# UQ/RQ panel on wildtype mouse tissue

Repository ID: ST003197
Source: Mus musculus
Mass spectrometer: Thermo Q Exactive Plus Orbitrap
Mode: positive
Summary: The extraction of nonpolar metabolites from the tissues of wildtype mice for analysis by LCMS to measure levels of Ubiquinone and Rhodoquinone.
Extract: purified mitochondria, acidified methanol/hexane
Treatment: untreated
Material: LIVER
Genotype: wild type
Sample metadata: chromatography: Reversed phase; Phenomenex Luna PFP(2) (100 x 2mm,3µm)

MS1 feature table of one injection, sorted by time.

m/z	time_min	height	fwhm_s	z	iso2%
990.672	4.29	2.9e4	3	-	-
881.297	4.29	2.6e4	9	-	-
842.645	4.29	2.6e4	3	-	-
798.625	4.29	1.9e4	5	-	-
803.576	4.29	1.8e4	7	-	-
954.716	4.29	1.7e4	8	-	-
728.577	4.30	4.8e4	9	-	-
896.714	4.30	4.8e4	6	-	-
652.552	4.30	4.6e4	7	-	-
685.542	4.30	4.3e4	7	-	-
645.516	4.30	4.2e4	10	1	-
824.648	4.30	4.2e4	6	-	-
884.681	4.30	4.1e4	12	-	-
840.663	4.30	3.8e4	12	-	-
733.545	4.30	3.6e4	9	-	-
660.506	4.30	3.3e4	8	-	-
956.734	4.30	3.3e4	16	1	-
693.467	4.30	3.2e4	4	-	-
770.596	4.30	3.2e4	7	-	-
817.609	4.30	3.1e4	4	-	-
845.632	4.30	2.9e4	9	-	-
755.556	4.30	2.8e4	10	-	-
844.628	4.30	2.8e4	16	-	-
818.600	4.30	2.5e4	3	-	-
856.536	4.30	2.5e4	5	-	-
901.668	4.30	2.4e4	8	1	-
754.634	4.30	2.4e4	7	-	-
910.170	4.30	2.1e4	7	-	-
654.494	4.30	2.0e4	4	-	-
601.477	4.31	5.7e4	12	-	-
638.573	4.31	5.6e4	4	-	-
643.525	4.31	5.0e4	18	-	-
608.557	4.31	4.7e4	4	-	-
729.558	4.31	4.2e4	11	-	-
910.701	4.31	3.8e4	5	-	-
715.558	4.31	3.7e4	8	-	-
796.655	4.31	3.7e4	5	-	-
622.548	4.31	3.7e4	9	-	-
680.582	4.31	3.6e4	7	-	-
940.741	4.31	3.4e4	10	-	-
618.480	4.31	3.1e4	14	-	-
747.556	4.31	3.0e4	4	-	-
797.638	4.31	3.0e4	7	-	-
627.500	4.31	2.9e4	7	-	-
814.640	4.31	2.9e4	14	-	-
846.624	4.31	2.9e4	20	-	-
898.734	4.31	2.9e4	8	-	-
915.686	4.31	2.6e4	6	-	-
819.579	4.31	2.6e4	4	-	-
860.661	4.31	2.6e4	11	-	-
604.971	4.31	2.6e4	14	-	-
721.567	4.31	2.6e4	10	-	-
854.694	4.31	2.4e4	7	-	-
900.648	4.31	2.0e4	12	-	-
613.513	4.31	2.0e4	14	-	-
623.541	4.31	1.9e4	5	-	-
621.539	4.31	1.9e4	10	-	-
930.690	4.31	1.7e4	5	-	-
975.734	4.31	1.6e4	8	-	-
621.435	4.32	5.0e4	16	-	-
779.094	4.32	4.8e4	8	2	-
922.748	4.32	4.1e4	8	-	-
670.529	4.32	3.7e4	10	-	-
938.709	4.32	3.6e4	4	-	-
799.615	4.32	3.5e4	4	-	-
870.718	4.32	3.1e4	8	-	-
873.633	4.32	2.8e4	7	-	-
916.667	4.32	2.8e4	15	-	-
889.660	4.32	2.7e4	9	-	-
936.732	4.32	2.7e4	9	-	-
945.711	4.32	2.5e4	2	-	-
872.636	4.32	2.2e4	7	-	-
886.681	4.32	2.2e4	7	-	-
899.696	4.32	2.2e4	6	-	-
947.715	4.32	2.1e4	3	-	-
976.731	4.32	1.8e4	2	-	-
981.729	4.32	1.8e4	5	-	-
651.560	4.32	1.7e4	8	-	-
687.558	4.33	3.4e4	6	-	-
831.628	4.33	3.0e4	7	-	-
789.620	4.33	2.9e4	9	-	-
649.536	4.33	2.1e4	6	-	-
848.636	4.33	2.1e4	6	-	-
989.700	4.33	2.0e4	13	-	-
693.020	4.33	1.8e4	16	-	-
768.523	4.34	5.0e4	2	-	-
630.499	4.34	4.3e4	11	-	-
753.513	4.34	3.8e4	12	-	-
829.612	4.34	3.6e4	11	-	-
651.461	4.34	2.8e4	2	-	-
642.212	4.34	2.4e4	2	-	-
723.032	4.34	1.6e4	7	-	-
750.074	4.36	5.3e4	7	-	-
829.627	4.36	3.6e4	8	-	-
780.083	4.36	2.0e4	15	-	-
623.553	4.36	1.9e4	6	-	-
824.664	4.37	5.0e4	7	-	-
732.545	4.37	5.0e4	6	-	-
626.496	4.37	4.4e4	4	-	-
904.628	4.37	4.0e4	4	1	-
852.683	4.37	3.5e4	3	-	-
892.697	4.37	3.4e4	15	-	-
745.590	4.37	3.3e4	6	-	-
939.741	4.37	2.8e4	9	-	-
606.534	4.37	2.8e4	5	-	-
765.521	4.37	2.3e4	3	-	-
751.061	4.37	1.9e4	13	-	-
796.534	4.37	1.8e4	3	-	-
973.730	4.37	1.8e4	11	-	-
877.605	4.37	1.8e4	4	-	-
702.414	4.38	5.5e4	7	-	-
665.453	4.38	5.4e4	6	-	-
640.493	4.38	4.5e4	6	-	-
883.681	4.38	3.6e4	9	-	-
701.558	4.38	3.6e4	10	-	-
882.692	4.38	3.3e4	7	-	-
655.495	4.38	3.0e4	12	-	-
929.698	4.38	2.6e4	11	-	-
714.574	4.38	2.5e4	6	-	-
699.044	4.38	1.7e4	7	-	-
909.722	4.39	3.4e4	4	-	-
941.721	4.39	3.0e4	7	-	-
682.601	4.39	2.1e4	4	-	-
866.155	4.39	2.1e4	6	-	-
637.565	4.39	1.9e4	7	-	-
733.553	4.40	3.9e4	4	1	-
775.577	4.40	3.9e4	10	1	-
652.573	4.40	3.3e4	8	-	-
936.714	4.40	2.8e4	4	-	-
755.575	4.40	2.5e4	6	-	-
654.589	4.40	2.1e4	5	-	-
805.579	4.40	1.6e4	4	-	-
894.175	4.41	4.8e4	6	1	-
656.523	4.41	4.6e4	6	-	-
765.499	4.41	1.9e4	4	-	-
688.518	4.42	5.3e4	5	-	-
657.534	4.42	5.1e4	6	-	-
659.528	4.42	4.6e4	14	-	-
918.710	4.42	3.9e4	10	-	-
866.688	4.42	3.8e4	12	-	-
824.683	4.42	3.5e4	4	-	-
803.611	4.42	3.4e4	4	-	-
937.731	4.42	3.3e4	12	-	-
715.578	4.42	3.2e4	5	-	-
822.667	4.42	3.1e4	3	1	-
831.651	4.42	2.8e4	5	-	-
926.748	4.42	2.8e4	8	-	-
932.682	4.42	2.5e4	9	-	-
817.447	4.42	2.3e4	5	-	-
817.593	4.42	2.1e4	5	-	-
960.730	4.42	1.8e4	7	-	-
740.643	4.42	1.7e4	5	-	-
869.705	4.43	4.7e4	13	-	-
689.519	4.43	4.5e4	4	-	-
882.717	4.43	3.5e4	4	-	-
731.578	4.43	3.5e4	4	-	-
696.626	4.43	3.2e4	6	-	-
889.665	4.43	2.4e4	4	-	-
878.727	4.43	2.2e4	4	-	-
861.626	4.43	2.2e4	15	-	-
753.658	4.43	2.1e4	4	-	-
875.638	4.43	2.0e4	9	-	-
633.416	4.43	1.7e4	3	-	-
694.603	4.44	5.3e4	13	1	-
728.469	4.44	4.4e4	2	-	-
770.615	4.44	3.6e4	6	-	-
801.603	4.44	3.5e4	9	-	-
850.699	4.44	3.0e4	10	1	-
828.630	4.44	3.0e4	4	-	-
606.546	4.44	2.8e4	7	-	-
978.766	4.44	2.7e4	3	-	-
923.196	4.44	2.7e4	6	-	-
847.604	4.44	2.4e4	2	-	-
855.659	4.44	2.4e4	6	-	-
846.600	4.44	2.4e4	4	-	-
607.563	4.44	2.4e4	4	-	-
783.570	4.44	2.4e4	6	-	-
946.716	4.44	2.2e4	5	-	-
862.612	4.44	2.1e4	2	-	-
945.741	4.44	2.1e4	6	-	-
950.770	4.44	1.7e4	8	-	-
623.477	4.45	4.8e4	4	-	-
673.539	4.45	4.2e4	4	-	-
780.537	4.45	3.6e4	4	1	-
641.496	4.45	3.0e4	6	-	-
739.491	4.45	2.9e4	3	-	-
676.526	4.45	2.6e4	5	2	-
797.660	4.45	2.6e4	7	-	-
853.703	4.45	2.3e4	9	-	-
795.664	4.45	2.2e4	6	-	-
655.513	4.45	2.1e4	5	-	-
954.758	4.45	1.9e4	6	-	-
762.638	4.45	1.9e4	4	-	-
900.667	4.45	1.7e4	5	-	-
723.497	4.46	5.7e4	4	-	-
838.708	4.46	4.9e4	4	-	-
613.613	4.46	4.8e4	20	-	-
965.725	4.46	2.2e4	10	-	-
644.499	4.47	4.8e4	3	-	-
666.609	4.47	4.2e4	6	-	-
